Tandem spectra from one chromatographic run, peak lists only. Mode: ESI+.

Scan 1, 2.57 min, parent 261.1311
107.0832 | 6
134.1772 | 8
136.9227 | 8
171.1219 | 7
178.9430 | 9
179.9604 | 11
181.9587 | 11
183.1022 | 7
193.9891 | 7
194.9660 | 8
195.9620 | 7
197.0304 | 7
199.9883 | 7
203.0278 | 9
215.0532 | 7
219.0958 | 6
220.0694 | 6
225.9473 | 7
245.1135 | 7
254.9541 | 7
259.1197 | 7
261.1305 | 100

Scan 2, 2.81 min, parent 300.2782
162.9669 | 5
207.1373 | 5
211.0681 | 5
220.0105 | 5
220.9767 | 6
221.1169 | 5
223.0939 | 8
223.1296 | 5
238.9468 | 5
240.9848 | 14
249.1838 | 5
257.0128 | 5
257.2475 | 8
259.0169 | 5
263.7346 | 5
267.1571 | 6
268.0099 | 5
269.0763 | 7
275.2580 | 6
276.2130 | 5
298.1336 | 5
300.2778 | 100

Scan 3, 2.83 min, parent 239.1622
75.8767 | 5
109.0713 | 5
111.0849 | 5
121.1048 | 5
122.9500 | 5
151.1111 | 6
159.1066 | 5
159.9704 | 5
162.9737 | 29
163.1396 | 6
176.1381 | 5
177.1219 | 5
179.0446 | 5
180.9859 | 12
181.0499 | 5
187.9722 | 5
190.1996 | 5
195.1411 | 4
220.9619 | 5
237.1114 | 25
237.1459 | 31
239.1622 | 100

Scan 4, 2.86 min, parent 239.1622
62.0329 | 2
121.0987 | 2
125.1305 | 2
138.1312 | 3
161.0919 | 2
162.9181 | 2
162.9729 | 11
167.0924 | 2
180.0840 | 2
180.9817 | 7
188.0157 | 2
191.1031 | 4
196.0813 | 2
196.9756 | 2
197.1444 | 2
219.0044 | 3
223.1359 | 2
226.9380 | 2
236.9692 | 2
237.1163 | 3
237.1459 | 14
239.1618 | 100

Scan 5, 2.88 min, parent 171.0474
91.0557 | 15
92.0615 | 6
105.0702 | 12
107.0866 | 13
109.0980 | 10
115.0212 | 6
124.0022 | 7
126.0694 | 7
130.0893 | 6
134.9743 | 7
137.0505 | 8
141.0797 | 7
144.0043 | 8
145.0786 | 7
145.9956 | 7
150.9469 | 7
153.0173 | 9
158.0628 | 8
160.0505 | 9
162.0162 | 15
169.0091 | 6
171.0469 | 100

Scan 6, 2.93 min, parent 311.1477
82.1028 | 7
111.1280 | 8
133.0638 | 7
152.9463 | 10
153.0867 | 8
155.1079 | 8
161.0594 | 7
207.0226 | 7
208.0891 | 7
221.1156 | 8
224.1323 | 9
225.1642 | 9
233.1104 | 8
235.1308 | 11
236.1035 | 7
266.9760 | 9
267.8989 | 8
269.1348 | 7
271.9133 | 8
309.1345 | 18
309.1701 | 18
311.1472 | 100

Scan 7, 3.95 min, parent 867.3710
249.0869 | 6
261.1387 | 5
314.3242 | 6
327.2004 | 5
401.8313 | 6
420.8885 | 6
437.0906 | 5
437.1987 | 8
438.1994 | 5
453.1668 | 100
453.2246 | 5
454.1723 | 20
455.1679 | 14
455.2604 | 5
456.1908 | 5
459.2050 | 8
515.2887 | 7
735.8573 | 5
744.2112 | 7
753.1727 | 6
775.8525 | 5
865.3928 | 5

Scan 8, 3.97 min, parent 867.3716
134.0830 | 6
222.9545 | 6
226.9509 | 15
261.3154 | 7
283.1688 | 7
319.0196 | 4
323.1595 | 8
439.2015 | 5
451.1550 | 5
453.1668 | 100
454.1722 | 34
454.3518 | 7
455.1732 | 18
456.1736 | 4
496.1712 | 5
580.0915 | 5
638.5792 | 6
655.2257 | 5
759.8990 | 5
774.7935 | 5
793.4047 | 6
803.5037 | 5

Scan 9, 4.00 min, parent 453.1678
106.0051 | 2
124.9020 | 1
135.0827 | 1
183.1126 | 2
186.9237 | 2
227.0651 | 2
253.9090 | 2
260.0402 | 1
275.9789 | 2
308.9040 | 1
348.0065 | 2
362.4002 | 2
378.0522 | 2
391.9600 | 2
397.2135 | 2
405.1492 | 2
406.8654 | 2
417.2345 | 2
418.0275 | 2
446.2321 | 2
451.1639 | 1
453.1681 | 100

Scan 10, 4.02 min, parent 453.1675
146.9453 | 2
173.0804 | 1
192.9462 | 1
226.9452 | 2
234.0449 | 1
250.0710 | 1
283.1658 | 2
295.1544 | 3
298.9546 | 1
300.1842 | 1
304.8637 | 1
307.2171 | 1
309.0370 | 1
319.9131 | 2
366.1109 | 2
366.8652 | 1
375.1752 | 2
385.2325 | 1
389.1286 | 1
392.8550 | 2
447.8773 | 1
453.1675 | 100

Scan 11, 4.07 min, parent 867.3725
453.1679 | 100
454.1706 | 22
455.1693 | 12

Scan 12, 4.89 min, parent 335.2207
101.0983 | 6
135.0521 | 6
139.1365 | 6
165.0921 | 7
166.9176 | 8
179.9651 | 12
197.0217 | 11
205.1369 | 6
209.8234 | 6
231.1485 | 8
238.0612 | 6
248.0975 | 6
256.1667 | 15
256.9675 | 6
258.2788 | 14
276.0438 | 6
300.2207 | 7
315.2020 | 6
315.3857 | 6
329.1926 | 6
333.2099 | 42
335.2196 | 100

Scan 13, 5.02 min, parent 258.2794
113.0597 | 4
157.0960 | 4
158.9296 | 4
178.1664 | 3
185.1016 | 5
190.9821 | 4
205.0655 | 5
213.1571 | 4
238.1838 | 4
255.0444 | 3
256.1418 | 3
256.1626 | 3
256.1895 | 4
256.2664 | 7
256.2968 | 10
258.2783 | 100

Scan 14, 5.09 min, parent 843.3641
281.0974 | 26
309.1373 | 22
367.1337 | 30
368.1302 | 21
385.1500 | 21
395.1658 | 43
396.1709 | 15
427.1729 | 10
455.1696 | 10
471.1838 | 23
472.1761 | 16
481.2018 | 27
482.2091 | 11
557.2205 | 38
567.2388 | 35
643.2499 | 21
653.2762 | 22
724.2570 | 9
729.2999 | 11
739.3074 | 17
841.0698 | 10
843.3590 | 100

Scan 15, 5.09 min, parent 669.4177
156.0803 | 5
252.1544 | 4
267.1111 | 5
277.2057 | 4
291.2007 | 4
328.0096 | 5
343.1370 | 5
357.1474 | 4
371.1603 | 17
372.1626 | 13
376.2614 | 4
497.3098 | 5
503.2339 | 5
506.2427 | 5
528.6898 | 4
558.8218 | 4
597.7013 | 5
605.8046 | 4
607.2700 | 4
633.1830 | 4
666.4240 | 5
669.4166 | 100

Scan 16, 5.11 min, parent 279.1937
95.0855 | 9
96.0878 | 5
123.1170 | 5
123.9914 | 4
125.1263 | 4
135.1173 | 7
137.1321 | 5
138.1348 | 4
147.0462 | 4
147.1176 | 6
151.1466 | 8
163.1113 | 7
180.9802 | 3
195.1348 | 6
205.1229 | 4
209.1545 | 6
210.1496 | 3
223.1659 | 4
277.1462 | 5
277.1794 | 10
277.2189 | 14
279.1943 | 100

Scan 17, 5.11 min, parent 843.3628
226.9515 | 11
281.1007 | 20
299.1001 | 17
301.1748 | 12
309.1311 | 15
309.1794 | 14
368.1382 | 18
453.1693 | 22
471.1800 | 13
472.1841 | 16
481.1983 | 23
539.2038 | 17
543.2062 | 13
557.2244 | 20
567.2353 | 16
569.2900 | 13
643.2590 | 16
653.2720 | 14
739.2973 | 17
756.8342 | 11
826.3325 | 13
843.3627 | 100

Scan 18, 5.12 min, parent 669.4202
261.0641 | 7
296.1628 | 6
315.1777 | 6
317.1875 | 8
333.1658 | 9
334.1800 | 6
336.2275 | 7
351.1755 | 6
360.1410 | 6
371.1639 | 22
389.2098 | 6
395.0576 | 8
415.0816 | 6
441.1504 | 6
456.1980 | 6
491.9064 | 8
610.1033 | 6
611.9528 | 7
633.3570 | 8
662.2216 | 6
667.4501 | 6
669.4185 | 100

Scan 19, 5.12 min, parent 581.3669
153.1039 | 3
216.1021 | 3
234.1964 | 3
255.1655 | 3
291.1942 | 4
301.1712 | 4
315.1883 | 4
323.1393 | 3
357.1412 | 3
363.1799 | 3
411.1139 | 4
429.1992 | 3
443.1045 | 4
508.1433 | 3
511.2208 | 4
512.0985 | 3
531.7694 | 3
533.9514 | 3
555.5805 | 4
565.2330 | 3
579.3422 | 6
581.3672 | 100

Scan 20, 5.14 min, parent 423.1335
215.8595 | 5
273.9093 | 7
291.0280 | 5
293.0655 | 5
296.2966 | 5
302.1761 | 5
315.1709 | 6
323.2056 | 7
341.2083 | 100
342.2134 | 24
347.4269 | 6
355.1399 | 5
358.2329 | 6
365.6570 | 5
373.0611 | 6
375.1319 | 5
420.1979 | 6
421.1294 | 18
421.1744 | 6
421.2202 | 6
421.2540 | 6
423.1295 | 24

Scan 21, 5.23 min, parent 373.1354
95.0876 | 8
131.0056 | 7
154.0432 | 8
173.1318 | 7
179.1533 | 8
185.1326 | 6
193.1581 | 7
204.1916 | 7
231.1756 | 6
233.1494 | 7
277.2139 | 15
278.2147 | 7
281.1407 | 9
293.2087 | 100
294.2143 | 23
294.9580 | 7
295.2178 | 6
339.1853 | 7
347.2924 | 6
358.1754 | 7
371.1590 | 46
373.1323 | 20

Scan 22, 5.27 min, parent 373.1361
277.2176 | 4
293.2088 | 100
294.2119 | 16
295.2155 | 5
327.1839 | 5
371.1652 | 11
373.1369 | 9

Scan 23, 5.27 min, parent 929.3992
281.1025 | 9
361.2312 | 5
367.1362 | 15
395.1675 | 9
453.1691 | 9
454.1734 | 5
471.1836 | 7
472.1926 | 5
481.2012 | 16
539.2058 | 5
557.2197 | 10
567.2401 | 14
568.2459 | 5
625.2559 | 6
643.2564 | 9
653.2797 | 9
654.2804 | 8
729.2906 | 5
739.3132 | 7
740.3070 | 6
825.3552 | 8
929.3987 | 100

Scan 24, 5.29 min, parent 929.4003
281.1014 | 20
299.1126 | 8
309.1294 | 9
367.1309 | 11
368.1449 | 9
385.1484 | 14
395.1677 | 18
453.1790 | 14
471.1779 | 23
481.2048 | 14
483.2108 | 9
557.2261 | 16
567.2439 | 15
579.3892 | 10
625.2391 | 14
643.2617 | 22
653.2740 | 8
729.2939 | 13
739.3142 | 13
740.3173 | 9
826.3402 | 10
929.3961 | 100

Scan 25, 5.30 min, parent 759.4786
321.1456 | 5
361.2353 | 100
362.2369 | 43
363.2429 | 7
419.2455 | 4
421.2320 | 48
423.2387 | 4

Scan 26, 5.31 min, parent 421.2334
109.1046 | 4
182.0072 | 5
193.0841 | 4
322.2750 | 4
323.2022 | 5
341.2098 | 100
342.2111 | 18
344.2207 | 6
349.1317 | 4
364.2848 | 6
419.1839 | 16
419.2383 | 6
419.2600 | 6
421.2330 | 82

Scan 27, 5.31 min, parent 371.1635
109.0963 | 7
112.0826 | 8
121.1035 | 7
123.1134 | 8
137.1325 | 8
141.1322 | 9
145.9312 | 7
153.0204 | 8
153.1706 | 8
156.1452 | 7
223.2010 | 7
291.1923 | 7
293.2081 | 68
294.2125 | 12
301.1701 | 14
309.1645 | 9
328.1328 | 9
354.3329 | 19
368.2494 | 7
369.1497 | 7
369.2398 | 14
371.1640 | 100

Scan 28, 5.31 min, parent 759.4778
175.0728 | 6
219.1083 | 6
269.1907 | 7
317.1915 | 6
321.1733 | 7
349.3213 | 6
358.1420 | 6
361.1618 | 6
361.2341 | 100
361.3472 | 7
362.2372 | 28
365.3072 | 7
395.1135 | 6
419.1817 | 9
420.1814 | 16
421.2328 | 39
422.2235 | 10
527.3602 | 8
565.5933 | 7
686.2489 | 6
691.3881 | 8
757.4784 | 7

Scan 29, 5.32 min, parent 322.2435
118.9756 | 50
137.0975 | 43
160.0309 | 32
179.1832 | 48
205.1545 | 34
220.9384 | 31
243.1394 | 44
248.1358 | 30
263.2425 | 41
269.1743 | 32
273.1985 | 38
277.2261 | 43
284.2076 | 35
295.2188 | 32
305.2628 | 33
319.1544 | 42
320.2273 | 44
320.2556 | 72
322.2411 | 100

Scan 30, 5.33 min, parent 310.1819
57.0436 | 6
142.0791 | 6
153.0595 | 5
158.1106 | 5
171.1166 | 5
191.1777 | 6
221.1155 | 6
233.2379 | 7
248.9604 | 5
265.0953 | 5
279.7428 | 5
282.3215 | 6
291.2008 | 7
305.0954 | 5
308.1959 | 6
310.1802 | 100

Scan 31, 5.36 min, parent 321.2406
60.8894 | 6
131.0854 | 5
145.1036 | 7
151.1144 | 8
175.8737 | 5
181.1057 | 7
187.1460 | 5
197.1278 | 5
199.1671 | 5
203.0757 | 5
209.1350 | 5
245.1224 | 5
266.1978 | 5
281.2402 | 5
289.1124 | 5
291.1977 | 6
297.1220 | 5
318.6631 | 5
319.1483 | 6
319.1874 | 11
319.2201 | 16
321.2392 | 100

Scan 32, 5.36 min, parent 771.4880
160.9733 | 5
226.9441 | 10
270.1801 | 4
311.1801 | 6
325.6817 | 5
340.1904 | 5
361.2327 | 10
371.1547 | 6
371.1779 | 10
373.2486 | 4
390.1284 | 6
396.3673 | 5
411.1415 | 5
426.2641 | 4
462.2142 | 5
466.2704 | 5
528.2227 | 5
634.9113 | 6
688.3807 | 5
715.9047 | 5
768.4813 | 6
771.4830 | 100

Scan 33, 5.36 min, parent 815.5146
315.1807 | 7
348.2871 | 11
361.2299 | 60
362.2378 | 8
371.1579 | 8
385.1916 | 8
389.2563 | 7
420.1806 | 7
454.1679 | 7
456.1718 | 9
463.2587 | 8
467.2377 | 7
479.1808 | 7
492.2735 | 8
497.2472 | 8
542.1530 | 8
664.8296 | 7
735.0392 | 7
746.4018 | 7
773.4398 | 7
813.9759 | 9
815.5105 | 100

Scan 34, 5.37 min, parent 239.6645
124.8636 | 27
129.0542 | 40
132.0784 | 33
140.0958 | 39
154.1145 | 46
175.1066 | 28
181.0668 | 29
181.0955 | 28
189.0991 | 95
197.0943 | 33
203.1097 | 35
204.1153 | 49
211.1977 | 32
218.1312 | 92
220.1753 | 28
223.1053 | 35
224.1319 | 27
225.1446 | 100
226.0098 | 29
227.8594 | 31
237.1425 | 35
237.1746 | 36

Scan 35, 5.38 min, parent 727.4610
122.0578 | 2
174.9987 | 2
189.1196 | 2
220.9350 | 2
233.0829 | 2
248.2168 | 2
271.2608 | 3
302.1826 | 2
316.1780 | 2
327.2496 | 5
361.2340 | 3
371.1624 | 5
376.2537 | 2
382.2060 | 3
411.2669 | 2
450.1567 | 2
520.8126 | 3
567.0602 | 2
619.4280 | 3
723.9249 | 2
725.4999 | 3
727.4598 | 100

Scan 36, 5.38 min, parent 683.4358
117.0707 | 2
163.1419 | 2
200.9489 | 2
215.0909 | 2
223.1352 | 2
325.1901 | 2
327.2460 | 3
343.2181 | 2
357.1436 | 2
361.2348 | 6
363.2441 | 2
369.1465 | 3
372.1591 | 3
383.2572 | 2
391.2261 | 3
546.8387 | 2
569.0997 | 2
586.9158 | 2
676.2128 | 3
679.4613 | 2
680.3680 | 2
683.4346 | 100

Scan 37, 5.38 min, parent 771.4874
138.0612 | 5
173.0771 | 6
214.1784 | 5
226.9552 | 7
288.9198 | 5
292.8973 | 6
314.9549 | 6
371.1626 | 8
373.2280 | 8
377.2019 | 8
430.9036 | 6
463.2591 | 6
481.2133 | 5
482.3227 | 5
487.8495 | 6
501.1112 | 6
551.3339 | 6
552.3763 | 6
685.3739 | 6
725.3873 | 5
767.5002 | 6
771.4860 | 100

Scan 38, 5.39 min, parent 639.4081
175.0725 | 3
182.1115 | 2
199.0942 | 3
200.1035 | 3
216.1048 | 3
250.2431 | 2
262.1775 | 3
299.1598 | 3
301.7952 | 2
311.2923 | 3
315.1809 | 3
361.2369 | 5
371.1620 | 4
406.2379 | 3
452.2914 | 3
504.0601 | 3
507.1556 | 3
526.3359 | 3
529.1748 | 3
605.4324 | 3
637.8585 | 3
639.4077 | 100

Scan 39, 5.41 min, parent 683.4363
176.1222 | 3
183.1013 | 3
209.1268 | 3
217.1536 | 3
225.1196 | 3
289.1096 | 3
327.2470 | 5
328.2624 | 4
350.1733 | 3
358.1425 | 3
361.2257 | 8
362.2415 | 3
364.2751 | 3
371.1578 | 7
380.2811 | 4
512.3104 | 4
517.7433 | 3
577.8019 | 3
593.2297 | 3
666.9102 | 3
679.4778 | 3
683.4346 | 100

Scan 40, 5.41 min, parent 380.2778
87.0009 | 7
91.0564 | 7
160.1189 | 9
163.1345 | 6
170.1600 | 6
205.0860 | 7
214.1801 | 55
215.1792 | 13
242.2077 | 11
289.2687 | 6
301.1371 | 19
303.1885 | 7
303.2493 | 7
324.7529 | 6
327.2572 | 7
338.3950 | 6
361.1162 | 7
363.3583 | 8
377.2353 | 7
377.3048 | 9
378.2310 | 7
380.2781 | 100

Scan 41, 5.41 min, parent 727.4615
133.0938 | 11
152.1034 | 7
199.1001 | 8
233.1379 | 7
239.2021 | 7
305.1409 | 7
332.2186 | 7
344.1999 | 7
373.1840 | 9
375.2469 | 25
380.2834 | 7
382.2882 | 7
386.2555 | 7
390.9118 | 8
402.0898 | 7
411.2150 | 7
465.2749 | 11
611.3330 | 7
643.1053 | 8
687.4323 | 7
724.3464 | 8
727.4634 | 100

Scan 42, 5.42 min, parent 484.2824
119.0830 | 10
148.0763 | 11
152.0764 | 10
164.1081 | 13
168.0332 | 9
169.0254 | 12
174.0915 | 14
184.0523 | 18
200.0756 | 10
246.0905 | 31
248.0851 | 14
330.9141 | 8
342.1502 | 10
390.2236 | 8
399.1821 | 8
450.2405 | 50
451.2411 | 16
452.2564 | 100
453.2582 | 30
454.2564 | 49
482.5143 | 9
484.2814 | 42

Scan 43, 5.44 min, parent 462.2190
156.0739 | 6
164.0686 | 7
186.0845 | 6
215.0882 | 5
229.1503 | 5
279.2639 | 7
317.2088 | 5
337.1614 | 8
345.1270 | 5
351.7501 | 6
363.6883 | 6
365.1052 | 8
377.1847 | 7
387.1750 | 6
442.1625 | 6
445.3442 | 6
447.6990 | 6
447.9222 | 6
453.1345 | 6
459.7583 | 6
460.2561 | 10
462.2179 | 100

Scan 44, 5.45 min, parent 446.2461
446.2443 | 100

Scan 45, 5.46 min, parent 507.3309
127.0349 | 3
155.0667 | 2
164.1081 | 2
171.0623 | 4
185.0772 | 1
186.0830 | 1
200.1117 | 2
230.0694 | 1
238.1835 | 2
243.1194 | 2
259.1154 | 4
283.1006 | 2
371.1624 | 2
375.2811 | 2
395.7532 | 2
421.2112 | 3
475.7410 | 2
500.3045 | 2
504.2436 | 10
505.2484 | 4
505.3116 | 3
507.3286 | 100

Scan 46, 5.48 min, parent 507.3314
105.0743 | 3
133.0658 | 3
135.1121 | 2
136.0760 | 2
174.0941 | 2
188.9852 | 3
200.1060 | 3
213.0728 | 3
219.0633 | 3
230.1116 | 5
381.1874 | 3
383.1241 | 3
395.0607 | 3
399.1252 | 4
434.2508 | 5
436.2659 | 3
443.1537 | 3
449.7255 | 3
504.2486 | 10
505.2499 | 5
505.6108 | 3
507.3286 | 100

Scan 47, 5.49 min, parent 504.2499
125.0303 | 22
135.0866 | 25
155.0698 | 22
158.9647 | 23
164.1090 | 23
192.1002 | 23
232.0901 | 24
243.1106 | 22
339.2035 | 22
379.1111 | 23
399.2702 | 22
424.1545 | 22
439.1632 | 34
440.1498 | 51
441.1619 | 26
450.2531 | 23
458.1542 | 22
459.1957 | 29
498.6900 | 23
501.3376 | 29
502.2782 | 25
504.2573 | 100

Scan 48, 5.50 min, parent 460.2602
101.9244 | 2
171.0567 | 2
187.0781 | 2
193.0809 | 2
203.8962 | 3
239.1587 | 2
291.2381 | 2
317.2794 | 2
337.1622 | 2
363.1644 | 2
375.2508 | 2
378.9760 | 2
381.2962 | 2
392.2225 | 2
393.2340 | 2
397.1802 | 2
419.1916 | 2
423.0408 | 2
439.3087 | 2
453.9011 | 2
458.2870 | 3
460.2585 | 100

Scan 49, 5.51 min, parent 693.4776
176.0771 | 7
220.9941 | 8
226.9503 | 9
261.1635 | 8
282.1008 | 8
288.1153 | 9
288.9262 | 7
302.2102 | 7
342.2639 | 10
353.1395 | 7
372.1732 | 7
375.2493 | 11
424.2844 | 9
424.8932 | 7
466.2234 | 7
471.1736 | 9
554.2769 | 8
565.3698 | 7
567.2355 | 7
613.0013 | 8
689.5356 | 10
693.4753 | 100

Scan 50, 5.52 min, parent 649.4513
226.9466 | 5
250.2148 | 6
309.1372 | 5
356.2293 | 5
371.1604 | 5
375.2471 | 8
376.2483 | 9
377.1536 | 7
377.2657 | 7
398.2319 | 6
429.2401 | 5
433.7499 | 6
447.8881 | 5
511.1270 | 5
513.4184 | 5
521.0533 | 5
577.1843 | 6
625.0771 | 5
631.4516 | 5
646.1023 | 5
647.3719 | 5
649.4485 | 100

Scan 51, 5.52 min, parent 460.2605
187.0673 | 1
197.1281 | 1
226.0819 | 1
243.1173 | 1
253.0496 | 1
291.2280 | 1
299.2667 | 1
302.2312 | 1
306.1043 | 1
337.1626 | 1
338.6950 | 1
353.2071 | 1
369.7014 | 1
370.9996 | 1
381.3016 | 1
384.2476 | 1
414.6843 | 1
429.9745 | 1
440.2271 | 1
455.6668 | 1
458.2256 | 1
460.2606 | 100

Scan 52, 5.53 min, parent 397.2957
93.0726 | 8
121.0648 | 15
122.0666 | 7
127.1467 | 8
135.0792 | 11
144.1670 | 8
165.0893 | 28
166.0942 | 9
177.1080 | 21
209.1192 | 9
218.1005 | 28
227.1254 | 8
271.1531 | 100
272.1601 | 15
285.0465 | 8
286.3078 | 7
291.2366 | 23
317.2056 | 13
320.2285 | 8
347.1929 | 8
357.1350 | 7
397.2978 | 23

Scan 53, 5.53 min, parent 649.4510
111.1195 | 7
115.9581 | 8
238.9527 | 7
276.1631 | 7
294.9346 | 7
312.0799 | 7
321.2335 | 7
324.8889 | 7
355.0870 | 7
386.2200 | 8
407.2173 | 7
446.2390 | 7
511.3647 | 11
523.3137 | 9
586.1209 | 7
591.3018 | 13
608.1190 | 7
614.3782 | 10
631.0420 | 9
632.3925 | 7
647.4100 | 7
649.4496 | 100

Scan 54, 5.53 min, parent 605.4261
119.0883 | 7
133.9836 | 6
201.0506 | 8
249.1458 | 7
273.1455 | 6
275.1983 | 6
278.2040 | 5
295.1875 | 7
299.1807 | 5
328.2081 | 6
336.9308 | 7
358.2213 | 6
372.2617 | 6
391.2263 | 6
448.2759 | 6
471.8868 | 6
518.6943 | 6
560.3703 | 6
564.6321 | 7
580.0328 | 6
602.6889 | 6
605.4224 | 100

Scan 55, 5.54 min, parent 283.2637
136.1181 | 20
161.1352 | 30
163.1522 | 21
179.1456 | 22
183.1955 | 49
184.8151 | 29
211.2067 | 27
223.2542 | 32
225.0508 | 24
225.2239 | 25
241.1665 | 23
245.2287 | 28
246.2269 | 22
251.1966 | 24
263.2485 | 23
264.2472 | 30
265.1602 | 23
283.2632 | 100

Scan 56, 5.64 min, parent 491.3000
143.0700 | 3
145.8132 | 3
157.1163 | 3
206.1071 | 4
209.9736 | 3
241.1078 | 3
286.1462 | 3
356.1828 | 3
357.1449 | 3
361.2390 | 3
379.1717 | 4
383.1546 | 3
389.9753 | 3
405.2681 | 3
413.2656 | 3
418.2011 | 3
419.1725 | 4
440.9539 | 3
470.1507 | 3
488.3329 | 5
489.2977 | 4
491.2993 | 100

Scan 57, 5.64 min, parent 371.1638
93.0688 | 10
116.0503 | 11
130.9581 | 11
151.1061 | 12
157.0639 | 9
165.0412 | 15
172.1156 | 28
211.1749 | 11
227.1296 | 54
228.1271 | 21
283.1515 | 10
293.2045 | 9
294.0979 | 14
305.9199 | 10
327.2138 | 12
329.1822 | 9
348.2096 | 10
368.2183 | 10
368.2793 | 11
369.2289 | 11
369.3856 | 19
371.1643 | 100

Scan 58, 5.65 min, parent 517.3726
64.9264 | 7
187.0592 | 6
208.0747 | 6
226.9534 | 7
263.1227 | 6
267.1145 | 5
269.0075 | 5
291.1567 | 7
294.9449 | 7
306.2088 | 5
315.1918 | 7
335.3049 | 5
361.2294 | 6
371.1690 | 7
380.2752 | 6
448.2593 | 5
453.1385 | 5
460.2703 | 6
478.2323 | 7
478.5718 | 7
515.2917 | 5
517.3682 | 100

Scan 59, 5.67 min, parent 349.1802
155.0600 | 6
157.0986 | 6
164.0709 | 7
177.1666 | 8
184.1365 | 9
209.0170 | 10
259.1989 | 7
264.2371 | 6
268.9582 | 9
270.3184 | 8
271.3127 | 7
271.7820 | 7
273.2011 | 6
292.1657 | 6
305.2829 | 6
310.1805 | 9
334.2771 | 7
347.1804 | 9
347.2136 | 14
347.2608 | 8
347.3371 | 6
349.1793 | 100

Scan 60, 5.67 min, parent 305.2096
83.1083 | 5
105.0662 | 5
116.0480 | 6
119.0860 | 6
133.0866 | 7
165.0128 | 6
172.1175 | 7
187.1515 | 6
201.1322 | 6
201.1604 | 5
203.1977 | 5
207.1397 | 6
212.2024 | 6
269.2291 | 9
285.2292 | 6
287.2393 | 6
302.6945 | 5
303.1971 | 6
303.2232 | 6
305.2100 | 100

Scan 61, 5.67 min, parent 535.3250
78.9368 | 10
117.0728 | 10
135.0914 | 10
180.9612 | 9
185.1315 | 12
245.1006 | 10
251.1220 | 9
281.0888 | 11
337.2093 | 9
343.1294 | 10
344.2324 | 11
349.1828 | 10
350.7090 | 11
356.2350 | 10
363.1339 | 12
398.2753 | 10
423.1924 | 11
464.2573 | 9
497.3405 | 11
533.3487 | 14
533.4648 | 12
535.3229 | 100

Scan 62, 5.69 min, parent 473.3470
121.0636 | 3
148.0778 | 3
171.0641 | 3
181.0733 | 3
211.0615 | 3
229.0532 | 3
244.0235 | 3
270.1568 | 3
271.2602 | 3
336.9336 | 3
353.9020 | 3
354.1829 | 3
360.2419 | 3
369.1801 | 3
373.1981 | 3
405.1868 | 3
419.7192 | 3
425.1415 | 3
439.2786 | 3
441.2619 | 3
471.7343 | 3
473.3438 | 100

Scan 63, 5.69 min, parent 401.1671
151.0714 | 5
158.0376 | 4
201.0218 | 5
254.3072 | 4
262.1834 | 4
283.2654 | 9
303.2726 | 5
321.2397 | 100
322.2416 | 19
323.2453 | 5
337.2022 | 5
343.2137 | 4
353.1911 | 5
355.2110 | 6
357.0725 | 5
368.7520 | 5
373.7596 | 5
374.2329 | 4
399.2178 | 5
399.2626 | 6
399.3099 | 7
401.1695 | 6

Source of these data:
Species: Cyanobacteria
Acquired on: maXis
Preparation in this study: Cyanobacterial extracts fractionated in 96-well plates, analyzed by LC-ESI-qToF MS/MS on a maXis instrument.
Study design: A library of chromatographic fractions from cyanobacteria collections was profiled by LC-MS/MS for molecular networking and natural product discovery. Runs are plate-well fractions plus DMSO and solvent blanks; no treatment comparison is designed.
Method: LC-ESI-qToF MS/MS, maXis
Dataset: Cyanobacteria
Repository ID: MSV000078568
